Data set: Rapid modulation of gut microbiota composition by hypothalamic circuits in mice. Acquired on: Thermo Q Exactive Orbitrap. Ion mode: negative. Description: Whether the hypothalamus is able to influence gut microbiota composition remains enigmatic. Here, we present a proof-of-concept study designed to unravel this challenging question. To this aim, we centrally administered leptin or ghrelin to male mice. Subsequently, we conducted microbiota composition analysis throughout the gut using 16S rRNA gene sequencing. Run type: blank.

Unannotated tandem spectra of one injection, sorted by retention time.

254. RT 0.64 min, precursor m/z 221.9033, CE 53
110.989|46
105.066|38
99.927|52
91.990|100

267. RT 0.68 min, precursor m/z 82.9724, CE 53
77.119|84
74.724|100
72.585|89
55.840|95
54.763|97

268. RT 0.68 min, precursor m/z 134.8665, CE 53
134.867|100
99.927|41
92.026|29
91.995|24
91.988|30
65.015|16

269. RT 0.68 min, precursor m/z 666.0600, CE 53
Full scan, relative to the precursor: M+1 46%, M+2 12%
666.062|88
310.329|30
195.037|28
184.041|68
160.000|28
109.936|42
99.927|100
91.991|37
57.927|26

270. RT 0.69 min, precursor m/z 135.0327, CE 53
135.033|67
99.927|100
92.026|59
66.010|19
65.015|49

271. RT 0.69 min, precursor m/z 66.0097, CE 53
66.010|100
62.764|2
53.569|1

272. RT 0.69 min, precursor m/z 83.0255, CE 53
83.025|100
55.840|10

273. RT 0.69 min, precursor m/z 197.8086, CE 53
197.810|36
162.840|100
160.844|31
148.814|25
91.990|58
61.988|51

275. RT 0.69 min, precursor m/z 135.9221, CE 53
91.991|9
85.015|8
61.988|100

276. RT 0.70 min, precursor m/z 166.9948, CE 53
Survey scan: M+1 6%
116.400|19
105.036|20
91.992|33
83.614|21
68.996|100
67.184|20
61.814|18
57.796|18

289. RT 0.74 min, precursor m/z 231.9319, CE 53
189.470|9
146.759|9
143.878|9
99.927|15
61.988|100
52.622|7
51.641|6

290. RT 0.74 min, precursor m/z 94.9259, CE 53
94.926|100
92.924|48
91.580|43
65.776|40
59.551|30
57.571|32
55.484|32
53.332|38
50.786|29
50.049|31

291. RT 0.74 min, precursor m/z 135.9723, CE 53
135.973|20
97.931|7
91.990|11
67.014|6
61.988|100

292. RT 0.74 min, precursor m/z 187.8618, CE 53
159.880|25
141.869|46
105.133|20
101.028|19
98.954|23
91.990|34
85.038|21
61.988|100

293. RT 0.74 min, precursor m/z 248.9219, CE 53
211.984|49
99.927|100
91.991|93
91.093|45
61.988|60

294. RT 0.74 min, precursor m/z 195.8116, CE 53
187.414|25
163.692|28
160.844|100
91.990|56
61.988|25
60.388|23
59.568|21

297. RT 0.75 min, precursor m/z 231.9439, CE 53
106.963|9
106.202|9
99.927|21
88.563|8
70.164|8
63.263|8
61.988|100
51.435|8

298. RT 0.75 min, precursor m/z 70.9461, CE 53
63.399|96
59.342|100

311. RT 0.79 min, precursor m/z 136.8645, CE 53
136.864|100
99.927|55
91.994|36
91.989|38
65.999|40
59.067|25

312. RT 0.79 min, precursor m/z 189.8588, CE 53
161.877|33
143.867|55
140.948|23
110.078|25
91.989|37
80.006|28
61.988|100
51.056|18

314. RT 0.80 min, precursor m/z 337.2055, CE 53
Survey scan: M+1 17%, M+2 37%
337.206|26
268.112|1
122.978|2
118.104|1
96.961|100
95.953|21
91.994|2
91.989|2
80.966|2
79.958|46
75.970|1

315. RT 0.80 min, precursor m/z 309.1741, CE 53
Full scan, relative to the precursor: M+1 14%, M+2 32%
309.174|24
275.758|1
217.775|1
122.977|2
98.916|1
96.961|100
95.953|24
91.993|2
91.989|2
80.966|2
79.958|52

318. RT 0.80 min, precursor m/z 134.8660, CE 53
134.867|100
99.927|54
92.026|28
91.994|15
91.989|24
76.973|9
66.010|12
65.015|21
61.930|10
56.086|8

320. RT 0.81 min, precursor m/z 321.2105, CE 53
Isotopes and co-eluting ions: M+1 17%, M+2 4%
321.211|12
238.915|4
175.026|4
96.961|100
95.953|4
91.992|11
83.879|3
79.958|22
65.988|4
57.922|4
52.897|3

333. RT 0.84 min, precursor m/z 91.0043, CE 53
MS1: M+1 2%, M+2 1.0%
78.624|82
76.240|84
58.708|79
56.698|89
53.091|100

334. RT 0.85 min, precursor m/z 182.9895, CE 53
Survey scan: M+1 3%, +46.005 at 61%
112.987|25
68.996|100

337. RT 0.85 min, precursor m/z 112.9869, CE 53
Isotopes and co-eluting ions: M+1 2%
112.987|4
68.996|100

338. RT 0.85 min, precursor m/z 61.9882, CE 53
61.988|100

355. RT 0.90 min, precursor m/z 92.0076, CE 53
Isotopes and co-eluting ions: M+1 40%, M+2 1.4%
78.795|79
72.788|100
72.522|85

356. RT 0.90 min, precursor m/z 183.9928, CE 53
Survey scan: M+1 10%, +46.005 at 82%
170.954|4
113.990|24
112.987|12
93.944|4
91.991|11
82.002|3
69.999|45
68.996|100
52.980|3

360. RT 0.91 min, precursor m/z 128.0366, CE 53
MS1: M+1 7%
128.037|100
111.994|11
105.972|13
88.824|13
70.570|11
70.483|13
70.346|11
58.758|12
52.153|13
51.601|10

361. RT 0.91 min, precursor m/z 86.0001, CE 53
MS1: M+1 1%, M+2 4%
86.000|100
73.676|7
66.508|8
61.477|7
51.520|5

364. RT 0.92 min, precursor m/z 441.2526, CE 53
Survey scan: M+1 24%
441.254|43
331.411|18
269.001|20
96.961|100
95.954|20
91.992|78
91.910|20
79.958|67
75.889|15

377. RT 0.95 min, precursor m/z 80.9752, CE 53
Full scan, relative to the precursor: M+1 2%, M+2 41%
65.713|95
58.769|100

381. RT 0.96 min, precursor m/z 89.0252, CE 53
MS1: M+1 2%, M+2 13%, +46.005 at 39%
89.025|100
85.266|8
77.098|10
59.298|8
54.544|8

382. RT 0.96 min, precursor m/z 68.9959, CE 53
59.641|100
53.306|88

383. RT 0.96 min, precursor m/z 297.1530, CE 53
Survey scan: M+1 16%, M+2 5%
216.912|13
184.016|98
183.013|100
124.973|13
120.055|48
119.052|76
91.991|17
81.024|11
79.958|89
61.898|11
51.079|10

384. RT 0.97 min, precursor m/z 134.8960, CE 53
134.896|100
99.927|85
94.914|12
92.026|44
91.991|14
89.874|14
65.015|11
60.893|13

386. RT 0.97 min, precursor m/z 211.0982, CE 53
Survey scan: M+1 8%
166.941|55
127.287|57
103.587|63
97.669|57
91.990|100
65.624|52
57.760|67
56.232|55

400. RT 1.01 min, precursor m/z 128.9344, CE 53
99.927|35
91.992|25
89.866|18
85.030|32
84.944|100
73.048|15
50.061|18

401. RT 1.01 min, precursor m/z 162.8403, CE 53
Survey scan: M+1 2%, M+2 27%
162.840|100
131.127|4
91.992|6
61.989|9
54.988|3

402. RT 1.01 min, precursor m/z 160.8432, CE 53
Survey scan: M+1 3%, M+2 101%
160.844|100
101.282|4
98.713|4
91.992|11
88.452|4
60.359|4
53.325|3
51.817|4

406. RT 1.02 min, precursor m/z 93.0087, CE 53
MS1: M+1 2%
73.657|94
70.569|88
65.545|100
56.381|92
55.116|99
51.569|92

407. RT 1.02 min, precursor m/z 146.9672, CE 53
127.651|1
114.435|1
107.187|1
101.754|1
82.241|1
76.663|1
69.303|1
61.988|100
57.772|1

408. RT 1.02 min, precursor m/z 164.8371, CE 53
164.837|100
137.155|11
91.990|18
78.272|10
53.832|8
53.255|7

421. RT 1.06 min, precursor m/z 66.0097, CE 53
66.010|100
60.430|2
60.352|2
55.376|2

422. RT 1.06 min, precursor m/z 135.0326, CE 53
135.033|89
113.000|17
99.927|66
99.029|19
92.026|100
66.010|32
65.015|75

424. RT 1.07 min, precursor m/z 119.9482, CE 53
86.338|2
81.435|2
80.413|2
75.404|2
69.665|2
67.250|2
61.988|100
57.405|2

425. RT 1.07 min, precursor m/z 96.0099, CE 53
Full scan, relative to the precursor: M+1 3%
96.010|28
91.992|6
68.014|100
65.998|5
50.003|51

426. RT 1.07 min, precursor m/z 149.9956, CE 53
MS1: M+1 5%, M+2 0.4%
121.716|94
109.753|84
85.098|100
74.141|80
67.553|81

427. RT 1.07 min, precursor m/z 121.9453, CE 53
118.117|6
101.017|5
97.945|5
91.990|7
61.988|100
